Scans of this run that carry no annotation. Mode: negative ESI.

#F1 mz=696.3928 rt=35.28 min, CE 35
BEGIN PEAKS
608.451	20
652.406	100
END PEAKS

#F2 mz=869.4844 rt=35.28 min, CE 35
BEGIN PEAKS
468.333	5
496.343	14
513.383	3
582.473	7
624.425	100
642.484	11
713.410	12
827.547	19
850.873	4
851.601	11
852.533	22
END PEAKS

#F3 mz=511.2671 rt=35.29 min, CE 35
BEGIN PEAKS
205.118	9
233.077	4
261.248	100
266.118	7
467.524	7
493.492	3
END PEAKS

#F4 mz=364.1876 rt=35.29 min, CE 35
BEGIN PEAKS
144.987	12
146.951	22
164.004	100
181.128	7
198.072	10
199.062	19
216.124	19
218.117	11
248.221	11
292.190	8
320.270	47
334.323	9
346.304	4
END PEAKS

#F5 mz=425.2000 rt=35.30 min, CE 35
BEGIN PEAKS
381.265	100
END PEAKS

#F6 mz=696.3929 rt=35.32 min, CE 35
BEGIN PEAKS
608.436	21
652.437	100
END PEAKS

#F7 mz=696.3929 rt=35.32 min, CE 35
BEGIN PEAKS
608.476	17
609.469	8
652.438	100
653.392	34
END PEAKS

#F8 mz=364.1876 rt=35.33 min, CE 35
BEGIN PEAKS
145.112	11
146.997	16
164.044	100
181.161	6
199.141	17
216.198	12
218.125	10
248.281	9
277.327	3
292.202	6
320.282	41
334.346	8
END PEAKS

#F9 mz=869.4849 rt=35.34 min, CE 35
BEGIN PEAKS
468.335	6
496.481	12
513.463	4
582.493	6
624.436	100
642.535	12
713.454	11
827.500	21
834.460	3
850.453	3
851.625	14
852.551	22
END PEAKS

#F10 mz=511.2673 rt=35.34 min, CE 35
BEGIN PEAKS
205.144	11
249.269	4
261.167	100
266.177	5
467.482	7
493.233	5
END PEAKS

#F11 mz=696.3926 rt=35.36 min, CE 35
BEGIN PEAKS
608.435	20
652.444	100
END PEAKS

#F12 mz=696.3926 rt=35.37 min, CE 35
BEGIN PEAKS
608.480	18
609.549	9
652.453	100
653.423	40
END PEAKS

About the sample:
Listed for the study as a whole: food metagenome, blank sample
Acquired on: LTQ-FT (Thermo Fisher Scientific)
Run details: organism: food metagenome; food: Cheese (Parmesan)
Dataset: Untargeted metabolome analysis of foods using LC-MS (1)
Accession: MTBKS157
